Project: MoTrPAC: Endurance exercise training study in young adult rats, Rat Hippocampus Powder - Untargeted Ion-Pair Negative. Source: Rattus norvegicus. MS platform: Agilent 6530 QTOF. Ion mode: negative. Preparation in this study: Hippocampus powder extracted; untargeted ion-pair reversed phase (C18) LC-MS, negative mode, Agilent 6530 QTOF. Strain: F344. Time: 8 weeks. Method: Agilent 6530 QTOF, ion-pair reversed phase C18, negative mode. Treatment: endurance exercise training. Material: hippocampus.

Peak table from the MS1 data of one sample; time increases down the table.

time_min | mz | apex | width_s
14.18 | 1056.039 | 1.3e3 | 13
14.18 | 1033.033 | 1.3e3 | 18
14.18 | 1025.040 | 1.2e3 | 14
14.18 | 1013.024 | 1.1e3 | 21
14.18 | 1028.053 | 1.1e3 | 17
14.18 | 939.006 | 1.0e3 | 12
14.18 | 970.048 | 9.9e2 | 17
14.18 | 961.021 | 9.6e2 | 27
14.20 | 391.285 | 2.3e3 | 16
14.20 | 1151.041 | 2.0e3 | 35
14.20 | 1197.042 | 1.9e3 | 22
14.20 | 1165.043 | 1.8e3 | 10
14.20 | 1073.031 | 1.6e3 | 8
14.20 | 1047.033 | 1.4e3 | 18
14.20 | 989.036 | 1.3e3 | 14
14.20 | 1078.058 | 1.2e3 | 15
14.20 | 939.031 | 1.2e3 | 21
14.20 | 1060.060 | 1.2e3 | 9
14.22 | 656.819 | 3.3e3 | 32
14.22 | 1040.023 | 2.8e3 | 16
14.22 | 1107.022 | 1.9e3 | 26
14.22 | 1006.027 | 1.9e3 | 11
14.22 | 1163.029 | 1.8e3 | 12
14.22 | 1129.026 | 1.8e3 | 30
14.22 | 1109.025 | 1.7e3 | 8
14.22 | 1116.036 | 1.7e3 | 7
14.22 | 1055.014 | 1.7e3 | 15
14.22 | 1005.014 | 1.7e3 | 18
14.22 | 1052.037 | 1.4e3 | 9
14.22 | 1096.038 | 1.4e3 | 12
14.22 | 1134.050 | 1.3e3 | 14
14.22 | 1015.013 | 1.3e3 | 41
14.22 | 965.012 | 1.1e3 | 24
14.22 | 1001.017 | 1.1e3 | 8
14.22 | 899.000 | 9.9e2 | 16
14.23 | 739.379 | 2.7e3 | 5
14.23 | 1038.010 | 2.5e3 | 29
14.23 | 717.399 | 2.2e3 | 7
14.23 | 1149.025 | 2.0e3 | 20
14.23 | 231.939 | 2.0e3 | 23
14.23 | 1131.026 | 1.9e3 | 21
14.23 | 1125.022 | 1.8e3 | 25
14.23 | 1171.022 | 1.8e3 | 24
14.23 | 1160.050 | 1.8e3 | 18
14.23 | 1079.019 | 1.8e3 | 26
14.23 | 1127.024 | 1.7e3 | 29
14.23 | 1067.013 | 1.6e3 | 25
14.23 | 1089.012 | 1.6e3 | 24
14.23 | 1009.020 | 1.4e3 | 7
14.23 | 471.994 | 1.4e3 | 23
14.25 | 1155.039 | 2.0e3 | 21
14.25 | 1177.020 | 1.8e3 | 15
14.25 | 1141.032 | 1.7e3 | 16
14.25 | 1091.039 | 1.7e3 | 24
14.25 | 1189.043 | 1.7e3 | 10
14.25 | 1074.042 | 1.7e3 | 12
14.25 | 1080.045 | 1.7e3 | 10
14.25 | 1036.041 | 1.6e3 | 18
14.25 | 1090.041 | 1.6e3 | 13
14.25 | 1103.029 | 1.5e3 | 26
14.25 | 1071.032 | 1.5e3 | 21
14.25 | 1015.036 | 1.5e3 | 19
14.25 | 469.023 | 1.4e3 | 23
14.25 | 1030.048 | 1.4e3 | 18
14.25 | 1029.017 | 1.4e3 | 18
14.25 | 1102.050 | 1.3e3 | 8
14.25 | 1096.056 | 1.3e3 | 17
14.25 | 989.007 | 1.3e3 | 10
14.25 | 991.021 | 1.2e3 | 23
14.25 | 977.020 | 1.2e3 | 11
14.25 | 975.008 | 1.1e3 | 17
14.25 | 994.313 | 1.0e3 | 4
14.25 | 976.051 | 1.0e3 | 7
14.25 | 954.038 | 9.8e2 | 12
14.27 | 655.411 | 2.9e3 | 8
14.27 | 316.915 | 2.1e3 | 32
14.27 | 1196.043 | 2.1e3 | 16
14.27 | 1135.026 | 2.0e3 | 24
14.27 | 640.394 | 2.0e3 | 5
14.27 | 494.277 | 1.8e3 | 7
14.27 | 1175.028 | 1.8e3 | 19
14.27 | 1115.025 | 1.8e3 | 21
14.27 | 1107.039 | 1.7e3 | 21
14.27 | 1117.017 | 1.6e3 | 23
14.27 | 1137.028 | 1.6e3 | 26
14.27 | 1018.041 | 1.6e3 | 11
14.27 | 327.193 | 1.5e3 | 24
14.27 | 1031.014 | 1.4e3 | 23
14.27 | 994.034 | 1.4e3 | 8
14.27 | 540.367 | 1.4e3 | 6
14.27 | 1042.041 | 1.3e3 | 11
14.27 | 434.279 | 1.2e3 | 8
14.27 | 1007.009 | 1.2e3 | 18
14.27 | 518.261 | 1.1e3 | 4
14.27 | 625.344 | 1.1e3 | 6
14.27 | 951.006 | 1.1e3 | 14
14.27 | 415.347 | 1.0e3 | 12
14.27 | 949.015 | 9.5e2 | 9
14.27 | 941.017 | 9.4e2 | 6
14.28 | 1151.015 | 2.3e3 | 22
14.28 | 1166.039 | 2.2e3 | 12
14.28 | 598.333 | 2.1e3 | 6
14.28 | 1088.033 | 1.9e3 | 41
14.28 | 1179.033 | 1.8e3 | 19
14.28 | 1181.030 | 1.8e3 | 32
14.28 | 1058.023 | 1.8e3 | 30
14.28 | 1147.025 | 1.7e3 | 8
14.28 | 1134.031 | 1.7e3 | 30
14.28 | 1046.036 | 1.7e3 | 23
14.28 | 1153.028 | 1.7e3 | 20
14.28 | 1095.019 | 1.7e3 | 26
14.28 | 1198.051 | 1.7e3 | 14
14.28 | 1158.040 | 1.7e3 | 20
14.28 | 1138.052 | 1.6e3 | 8
14.28 | 1084.040 | 1.6e3 | 12
14.28 | 1065.011 | 1.6e3 | 26
14.28 | 1113.030 | 1.5e3 | 15
14.28 | 1044.035 | 1.5e3 | 23
14.28 | 1164.051 | 1.5e3 | 18
14.28 | 1057.033 | 1.5e3 | 29
14.28 | 1003.027 | 1.3e3 | 13
14.28 | 132.921 | 1.2e3 | 34
14.28 | 972.032 | 1.1e3 | 15
14.28 | 919.014 | 1.1e3 | 14
14.28 | 950.032 | 9.5e2 | 24
14.30 | 1110.036 | 2.1e3 | 26
14.30 | 1086.028 | 2.0e3 | 26
14.30 | 1076.044 | 1.8e3 | 19
14.30 | 1109.012 | 1.7e3 | 21
14.30 | 1050.028 | 1.6e3 | 30
14.30 | 1097.018 | 1.6e3 | 25
14.30 | 1021.010 | 1.5e3 | 15
14.30 | 1069.024 | 1.5e3 | 20
14.30 | 1051.013 | 1.5e3 | 21
14.30 | 976.017 | 1.3e3 | 7
14.30 | 932.015 | 1.2e3 | 16
14.30 | 968.022 | 1.1e3 | 11
14.30 | 926.014 | 9.8e2 | 6
14.30 | 1001.002 | 9.7e2 | 8
14.32 | 468.278 | 2.4e3 | 43
14.32 | 955.975 | 2.3e3 | 29
14.32 | 1194.053 | 2.0e3 | 24
14.32 | 1008.036 | 2.0e3 | 9
14.32 | 1189.031 | 1.8e3 | 15
14.32 | 1033.016 | 1.8e3 | 14
14.32 | 1121.026 | 1.8e3 | 16
14.32 | 1143.024 | 1.8e3 | 21
14.32 | 1010.026 | 1.7e3 | 30
14.32 | 1159.029 | 1.7e3 | 26
14.32 | 1150.045 | 1.7e3 | 16
14.32 | 407.258 | 1.4e3 | 22
14.32 | 1016.034 | 1.3e3 | 6
14.32 | 952.024 | 1.3e3 | 15
14.32 | 978.027 | 1.3e3 | 8
14.32 | 966.025 | 1.3e3 | 14
14.32 | 1007.034 | 1.2e3 | 6
14.32 | 960.032 | 1.2e3 | 12
14.32 | 993.027 | 1.2e3 | 19
14.32 | 1031.032 | 1.1e3 | 29
14.32 | 387.020 | 1.1e3 | 4
14.32 | 936.029 | 1.0e3 | 9
14.32 | 934.028 | 1.0e3 | 10
14.32 | 512.304 | 9.7e2 | 22
14.32 | 526.350 | 9.5e2 | 4
14.33 | 1192.045 | 1.9e3 | 26
14.33 | 1101.022 | 1.8e3 | 29
14.33 | 1070.030 | 1.8e3 | 22
14.33 | 1139.020 | 1.7e3 | 12
14.33 | 1081.015 | 1.7e3 | 18
14.33 | 1019.015 | 1.5e3 | 14
14.33 | 1014.027 | 1.4e3 | 20
14.33 | 1037.022 | 1.3e3 | 34
14.33 | 962.029 | 1.3e3 | 28
14.33 | 970.024 | 1.3e3 | 14
14.33 | 1023.011 | 1.2e3 | 21
14.33 | 999.024 | 1.2e3 | 18
14.33 | 959.014 | 1.1e3 | 10
14.33 | 946.024 | 9.3e2 | 16
14.35 | 467.278 | 3.3e3 | 26
14.35 | 1185.032 | 2.0e3 | 28
14.35 | 1098.029 | 2.0e3 | 16
14.35 | 1172.039 | 1.9e3 | 41
14.35 | 1197.028 | 1.8e3 | 24
14.35 | 1054.015 | 1.8e3 | 29
14.35 | 1116.031 | 1.8e3 | 11
14.35 | 1091.017 | 1.7e3 | 24
14.35 | 1024.013 | 1.7e3 | 25
14.35 | 1124.039 | 1.7e3 | 10
14.35 | 1142.035 | 1.7e3 | 38
14.35 | 1043.011 | 1.6e3 | 22
14.35 | 868.043 | 1.5e3 | 18
14.35 | 1085.012 | 1.5e3 | 17
14.35 | 1035.003 | 1.5e3 | 11
14.35 | 1061.009 | 1.5e3 | 12
14.35 | 974.022 | 1.4e3 | 13
14.35 | 859.974 | 1.4e3 | 7
14.35 | 1077.030 | 1.2e3 | 9
14.35 | 944.979 | 1.1e3 | 7
14.37 | 1164.032 | 1.9e3 | 29
14.37 | 1008.015 | 1.8e3 | 23
